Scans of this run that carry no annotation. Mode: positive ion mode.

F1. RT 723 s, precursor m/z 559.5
# tall
227.0 557.4 559.5 559.5
# medium
66.1 91.0 135.0 304.2 362.3 436.2 459.4 556.6 559.4 559.4

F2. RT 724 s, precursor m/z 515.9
# tall
159.0 227.0 474.5 516.3
# medium
226.3 236.2 243.9 382.3 385.2 409.3 419.3 449.3 497.8 513.4

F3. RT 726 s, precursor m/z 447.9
# tall
159.0 226.9 242.9
# medium
109.1 176.0 259.0 284.3 330.9 350.8 381.3 445.3 445.3 445.4 448.3

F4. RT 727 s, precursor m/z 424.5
# tall
424.4
# medium
117.1 121.4 198.4 200.2 201.2 222.9 228.2 256.3 270.3 332.1 338.1 406.4 424.5

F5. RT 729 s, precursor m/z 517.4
# tall
295.1 473.9 474.5 515.4 515.5 517.4 517.4 517.5
# medium
125.1 242.9 375.3 381.3 474.3 515.2

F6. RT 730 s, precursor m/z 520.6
# tall
520.6
# medium
162.9 270.3 517.4
# short
256.3 271.3 277.2 284.3 306.2 313.1 362.3 372.0 518.9 520.8

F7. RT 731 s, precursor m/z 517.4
# tall
474.5 517.4
# medium
128.1 159.0 181.9 191.0 226.9 271.1 385.2 430.4 455.4 457.3 475.5 476.5

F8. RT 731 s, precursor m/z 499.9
# tall
159.0
# medium
227.0 496.6
# short
91.0 156.1 160.0 162.9 172.1 254.3 286.3 300.9 362.8 421.6 498.3

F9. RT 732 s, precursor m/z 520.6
# tall
520.6
# short
216.9 226.9 228.2 230.9 242.3 254.3 273.1 345.2 461.4 478.2 517.6 518.6 520.3

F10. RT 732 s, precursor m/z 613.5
# tall
613.5
# medium
68.6 159.0 203.0 213.1 227.0 263.1 271.0 328.2 451.3 477.2 589.4 597.5 613.3

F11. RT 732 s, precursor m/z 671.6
# tall
227.0
# medium
131.1 132.4 133.0 185.9 196.0 266.0 266.0 384.4 426.2 444.3 669.4 671.4 671.6

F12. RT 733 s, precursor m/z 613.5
# tall
613.5
# medium
99.2 227.0 291.1 291.5 341.0 480.4 502.8 555.4 611.4 613.4 613.4 613.6 613.6

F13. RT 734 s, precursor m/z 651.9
# tall
227.0 242.9
# medium
107.0 148.9 159.0 205.0 220.4 243.9 294.9 311.1 371.3 377.9 520.8 649.5

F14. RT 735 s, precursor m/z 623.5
# tall
216.9 227.0 266.0 621.4 623.5 623.5
# medium
105.0 159.0 181.1 243.9 377.2 485.2 556.8 620.4

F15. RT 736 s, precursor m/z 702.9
# tall
227.0
# medium
91.0 120.3 156.6 159.0 244.1 294.9 362.9 364.9 430.9 535.4 568.4 599.6 699.9

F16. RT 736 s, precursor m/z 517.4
# tall
159.0 270.3 313.2 474.3 517.4
# medium
108.0 140.1 311.0 345.2 433.2 485.3 514.6 515.4 515.5

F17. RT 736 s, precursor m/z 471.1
# tall
172.1
# medium
53.5 116.1 130.0 135.4 217.1 237.1 396.3 409.3 469.3 469.4 469.5 471.3 471.4

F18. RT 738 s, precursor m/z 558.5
# tall
226.9 232.1 308.9 352.9 353.0 376.9 558.5 558.6
# medium
215.9 244.9 275.2 425.1 534.8 555.4

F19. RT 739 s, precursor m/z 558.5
# tall
131.0 203.0 227.0 305.1 352.9 376.9 421.9 425.1 536.4 558.5
# medium
172.6 494.3 531.1 558.6

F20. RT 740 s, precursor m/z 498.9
# tall
159.0 227.0
# medium
91.0 138.1 159.0 160.0 161.0 229.0 282.3 495.6 496.3 496.6 496.8 499.3

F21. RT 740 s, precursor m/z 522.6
# tall
520.6 522.6
# medium
123.1 226.9 236.0 254.3 270.3 271.3 275.1 401.3 412.9 451.2 488.8 522.4

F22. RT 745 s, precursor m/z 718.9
# tall
227.0 242.9 430.9
# medium
215.0 229.1 243.9 310.9 311.0 378.3 397.3 437.1 451.9 506.9 716.8

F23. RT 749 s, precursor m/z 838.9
# tall
227.0 362.9 430.9
# medium
221.1 294.9 354.6 363.9 364.0 402.3 431.9 498.9 499.9 566.9 835.9

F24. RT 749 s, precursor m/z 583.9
# tall
159.0 227.0 254.3 282.3
# medium
106.9 225.5 242.9 255.3 257.3 284.3 400.2 580.6 582.4 582.4

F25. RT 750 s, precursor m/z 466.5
# tall
466.5
# medium
130.0 130.2 134.8 159.0 222.3 273.3 277.1 307.1 358.2 375.3 423.3 463.3 466.2

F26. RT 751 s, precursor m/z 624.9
# tall
216.9 226.9 624.6
# medium
51.6 98.5 108.0 182.0 237.2 285.0 298.3 304.2 588.7 622.3 622.6

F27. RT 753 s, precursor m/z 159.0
# tall
115.1 145.1 146.1
# medium
100.2 101.3 116.3 120.1 157.1 159.1

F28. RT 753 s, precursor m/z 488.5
# tall
86.7 108.0 159.0 162.9 193.0 216.9 230.9 266.0 268.9 295.2 312.9 486.3 488.5
# medium
263.9

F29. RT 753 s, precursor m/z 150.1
# tall
133.1 135.1
# medium
50.0 106.1 107.0 117.1 119.1 120.1 121.1 122.1 134.1 136.1 146.1 150.1

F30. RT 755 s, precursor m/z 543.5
# tall
67.0 135.0 171.9 189.0 226.9 234.1 242.3 255.2 312.9 423.7 498.5 540.8 543.5 543.5

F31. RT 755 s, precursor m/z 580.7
# tall
159.0 227.0 254.3 256.3 282.3 492.6 493.6
# medium
122.1 174.9 255.3 272.0 283.3 284.3 493.6

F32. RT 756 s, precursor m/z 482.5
# tall
68.2 97.1 111.1 112.1 162.9 172.2 196.2 198.2 199.2 199.2 254.2 280.3 450.5 479.3

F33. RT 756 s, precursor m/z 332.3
# tall
240.3 332.3
# medium
46.2 91.1 91.1 105.0 119.0 156.2 185.1 274.2 286.9 316.3 319.8 322.5

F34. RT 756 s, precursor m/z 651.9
# tall
227.0 243.9 314.0 519.3
# medium
159.0 174.9 190.3 243.0 346.2 497.4 508.5 588.5 648.9 649.4

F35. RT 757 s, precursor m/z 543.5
# tall
543.5
# medium
123.0 153.1 159.0 200.9 201.0 227.0 230.9 266.0 271.0 289.3 301.1 331.3 479.2

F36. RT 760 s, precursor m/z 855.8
# tall
855.7
# medium
159.0 227.0 294.9 430.9 522.4 540.8 566.9 577.5 599.5 602.8 637.3 853.7 855.9

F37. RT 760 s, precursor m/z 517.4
# tall
288.2 517.4
# medium
117.1 138.6 159.0 176.0 230.9 244.1 323.6 337.1 455.4 515.4 515.5 517.2

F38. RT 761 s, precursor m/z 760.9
# tall
227.0 352.9 757.7
# medium
90.1 122.1 225.1 281.1 339.0 362.9 384.2 452.4 508.6 552.2 597.9

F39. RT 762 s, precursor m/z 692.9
# tall
227.0
# medium
98.7 130.0 154.3 157.1 159.0 160.0 283.3 284.9 349.3 351.2 363.0 461.2 577.3

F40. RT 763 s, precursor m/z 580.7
# tall
227.0 254.3
# medium
170.6 216.9 242.9 256.3 270.3 282.3 293.2 309.2 330.9 417.8 492.5 580.7

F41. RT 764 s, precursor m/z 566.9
# tall
227.0
# medium
159.0 282.3 283.3
# short
228.0 255.3 270.3 286.3 363.9 507.6 510.6 520.6 520.7 566.6

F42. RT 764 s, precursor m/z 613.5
# tall
107.0 136.1 227.0 255.1 271.0 276.9 345.2 391.0 411.6 494.6 528.6 595.5 611.5 613.5

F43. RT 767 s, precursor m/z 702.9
# tall
227.0 362.9
# medium
104.3 159.0 226.9 229.0 294.9 495.3
# short
68.7 127.6 221.2 229.6 278.2 321.3

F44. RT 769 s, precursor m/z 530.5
# tall
488.5 530.5
# medium
46.2 159.0 160.0 177.1 220.9 323.7 331.2 342.3 417.9 489.5 497.4 513.4

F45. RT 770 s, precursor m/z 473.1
# tall
135.0 172.1 227.0 266.0 471.1 473.1
# medium
60.2 201.0 220.1 434.3 471.2 471.3 473.2 473.3

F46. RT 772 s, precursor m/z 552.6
# tall
282.3
# medium
130.0 141.2 198.7 254.3 255.3 266.0 268.3 283.3 464.5 464.6 521.6 550.6 552.6

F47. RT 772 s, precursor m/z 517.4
# tall
108.0 227.0 243.9 270.3 277.2 293.1 353.9 381.3 449.4 495.1 514.3 515.4 517.3 517.4

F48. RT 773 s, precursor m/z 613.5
# tall
613.5
# medium
130.0 135.0 159.0 254.9 309.1 366.9 434.9 595.5 596.5 611.3 611.9 613.3 613.5

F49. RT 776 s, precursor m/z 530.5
# tall
530.5
# medium
227.0
# short
56.7 96.0 159.0 193.1 197.1 259.1 275.2 329.3 407.2 477.3 487.2 530.4

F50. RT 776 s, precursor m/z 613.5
# tall
271.0 595.5 613.5
# medium
102.1 108.1 227.0 241.2 307.1 380.4 405.9 597.6 611.5 613.3 613.6

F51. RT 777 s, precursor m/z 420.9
# tall
419.3
# medium
80.8 153.1 159.0 216.9 227.0 251.1 266.0 346.2 362.3 405.3 419.3 421.2 421.3

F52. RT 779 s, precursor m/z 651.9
# tall
159.0 227.0 243.9
# medium
64.8 201.2 242.9 264.3 294.9 321.2 330.9 376.9 514.1 534.5 649.7

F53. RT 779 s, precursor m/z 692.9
# tall
159.0 227.0
# medium
171.0 201.0 216.9 218.9 266.0 286.9 305.1 311.3 352.9 354.9 370.9 466.9

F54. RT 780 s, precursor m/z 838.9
# tall
227.0 362.9 430.9
# medium
89.8 108.1 217.1 432.9 464.4 481.0 498.8 498.9 566.9 634.9 710.4

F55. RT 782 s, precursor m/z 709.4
# tall
709.4
# medium
92.0 180.5 200.2 227.0 383.1 439.2 531.8 534.9 641.6 664.5 707.2 709.5 709.6

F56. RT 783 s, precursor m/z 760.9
# tall
227.0 229.0 362.9 757.6 757.7
# medium
146.0 275.8 280.1 422.9 454.7 487.1 523.6 561.8 659.5

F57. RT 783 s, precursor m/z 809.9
# tall
227.0
# medium
68.3 122.1 242.9 289.2 362.9 385.1 430.9 469.9 474.9 492.8 540.8 643.8 809.9

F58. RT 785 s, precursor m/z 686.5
# tall
227.0 683.4 684.4 686.4
# medium
135.0 147.1 216.9 287.1 298.9 327.1 366.9 383.1 434.9 473.4

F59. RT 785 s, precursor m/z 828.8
# tall
226.9
# medium
75.5 159.0 352.9 354.9 363.0 420.9 422.9 486.9 558.8 671.3 697.3 796.7 828.8

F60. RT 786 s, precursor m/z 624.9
# tall
216.9 218.9 226.9
# medium
123.0 146.0 159.0 197.3 209.0 217.9 286.9 298.9 334.0 352.9 431.8

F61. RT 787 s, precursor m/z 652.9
# tall
226.9 379.9
# medium
79.5 125.1 159.0 216.6 225.1 242.9 244.0 362.9 447.9 538.8 566.9 582.8

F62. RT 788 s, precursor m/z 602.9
# tall
226.9 362.9
# medium
45.6 159.0 228.0 228.9 266.0 366.9 373.2 401.9 430.9 430.9 436.9 570.9

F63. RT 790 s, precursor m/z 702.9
# tall
227.0
# medium
159.0 362.9
# short
160.0 228.0 228.9 229.0 294.9 363.9 364.9 430.9 431.9 434.9 570.9

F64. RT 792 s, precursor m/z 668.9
# tall
159.0 227.0
# medium
163.9 227.0 228.0 355.4 362.9 430.9 498.9 564.3 566.9 634.9 635.0 639.8

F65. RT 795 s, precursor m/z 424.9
# tall
214.9
# medium
170.9 232.9 238.9 248.9 276.9 295.4 308.8 311.1 327.9 339.9 344.9 351.9 366.6

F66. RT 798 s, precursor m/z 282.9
# tall
140.9
# medium
170.9 171.9 198.9 201.9 207.9 222.9 227.9 232.9 233.9 236.9 237.9 254.9 258.9

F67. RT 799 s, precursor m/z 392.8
# tall
214.9 265.9 275.4 276.8 300.2 310.9 319.9 321.2 321.9 328.9 348.8 351.9 358.9 377.8

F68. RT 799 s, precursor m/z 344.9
# tall
106.3 140.9 158.9 176.9 186.9 214.9 218.9 218.9 240.2 243.9 244.9 277.9 289.9 321.9

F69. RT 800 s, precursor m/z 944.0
# tall
944.0
# medium
135.1 532.0 667.2 774.6 797.7 817.8 827.7 828.7 833.5 838.6 859.1 876.6 921.4

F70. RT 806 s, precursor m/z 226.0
# tall
167.0 185.0
# medium
45.4 121.0 139.0 144.0 146.9 157.9 164.9 175.4 178.4 182.9 182.9 223.4

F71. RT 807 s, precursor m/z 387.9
# tall
264.9 282.9 300.9 310.9 318.9 328.9 346.9
# medium
284.9 285.9 299.9 327.9 336.9 351.9 364.9

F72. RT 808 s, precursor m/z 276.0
# tall
198.9 216.9
# medium
199.9 200.9 235.0
# short
140.9 140.9 153.0 180.9 186.9 195.9 208.9 212.9 217.9

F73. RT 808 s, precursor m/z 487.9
# tall
314.8 332.9 374.8 392.8 410.8 428.8
# medium
368.9 372.9 375.8 393.8 394.8 419.3 428.9 429.8

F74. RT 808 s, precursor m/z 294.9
# tall
214.9
# medium
140.9 186.9 221.9 222.9 224.9 232.9 240.0 242.4 253.6 258.0 260.9 265.3 276.9

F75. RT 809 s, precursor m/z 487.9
# tall
332.9 392.8 410.8 411.8 428.9
# medium
314.9 315.0 315.9 350.9 393.8 412.8 429.9 430.9 447.8

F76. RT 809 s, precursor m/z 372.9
# tall
354.9
# medium
88.0 218.4 258.9 280.2 285.9 312.9 316.4 316.9 318.9 318.9 319.9 332.9 336.9

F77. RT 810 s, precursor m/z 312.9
# tall
276.9 294.9
# medium
153.9 214.9 226.9 233.9 258.9 266.4 270.4 277.9 278.9 286.9 291.9 295.9

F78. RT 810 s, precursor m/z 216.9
# tall
157.9 164.9 173.9 198.9 216.9
# medium
134.9 135.0 136.9 140.9 166.9 182.9 191.9 194.4 198.0

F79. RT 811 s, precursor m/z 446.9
# tall
283.2 297.9 301.2 301.8 320.2 320.9 327.1 342.9 346.8 361.8 372.9 385.0 392.9 401.8

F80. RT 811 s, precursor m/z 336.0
# tall
258.9 276.9 278.9 294.9
# medium
219.9 230.2 232.9 245.5 246.9 257.9 259.9 260.9 272.9 319.9

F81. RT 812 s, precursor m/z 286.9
# tall
226.9 244.9
# medium
171.4 190.9 192.9 201.9 206.2 216.8 221.9 225.9 243.9 250.9 251.0 270.4

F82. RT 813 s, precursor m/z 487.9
# tall
332.9 392.8 394.8 410.8 428.9
# medium
266.9 302.9 314.9 333.9 334.9 350.9 411.8 412.8 430.9

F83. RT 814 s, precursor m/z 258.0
# tall
198.9 234.9
# medium
118.0 140.9 141.8 158.9 197.4 199.9 200.9 208.9 212.9 216.9 236.9 237.9

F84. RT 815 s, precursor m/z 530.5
# tall
90.8 285.0 330.5 391.9 406.8 422.8 432.0 435.4 438.8 443.5 474.8 484.9 492.8 494.8

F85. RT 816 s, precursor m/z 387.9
# tall
282.9 310.9
# medium
263.9 288.9 301.5 309.4 318.9 318.9 328.9 334.9 336.9 336.9 346.9 350.9

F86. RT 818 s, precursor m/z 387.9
# tall
282.9 300.9
# medium
126.1 264.9 271.9 280.9 296.9 309.9 310.9 318.9 328.9 332.3 346.9 354.9

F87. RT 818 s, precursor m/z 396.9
# tall
134.9 140.2 282.4 316.4 320.4 329.9 348.9 354.9 355.9 358.9 359.9 362.9 377.9 378.9

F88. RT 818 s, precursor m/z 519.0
# tall
151.0 442.5 475.8 498.5 507.5
# medium
376.9 400.2 408.9 433.5 438.8 444.1 451.5 480.1 519.0

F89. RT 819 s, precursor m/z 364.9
# tall
155.9 166.9 310.9 312.4 318.9
# medium
270.9 275.9 280.9 285.4 295.9 297.3 298.9 300.9 331.9

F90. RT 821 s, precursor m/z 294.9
# tall
214.9
# medium
170.9 216.9 221.9 223.4 225.9 229.2 232.9 233.9 240.0 243.5 260.0 276.9 294.9

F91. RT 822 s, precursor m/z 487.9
# tall
392.8 410.8 428.9
# medium
314.9 332.9 350.9 368.9 374.8 393.8 394.8 411.8 412.8 430.9 446.9

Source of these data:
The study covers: Acropora yongei, Pocillopora damicornis, Bryopsis, Halimeda
Mass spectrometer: maXis
Study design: Laboratory experiment in which the coral Acropora yongei was placed in direct and indirect interaction with two algae species, another coral species, and cold temperature. The design tests how these interactions alter coral and algal metabolite profiles.
Sample: method: maXis instrument
Title: coral-algae laboratory interaction experiments
MassIVE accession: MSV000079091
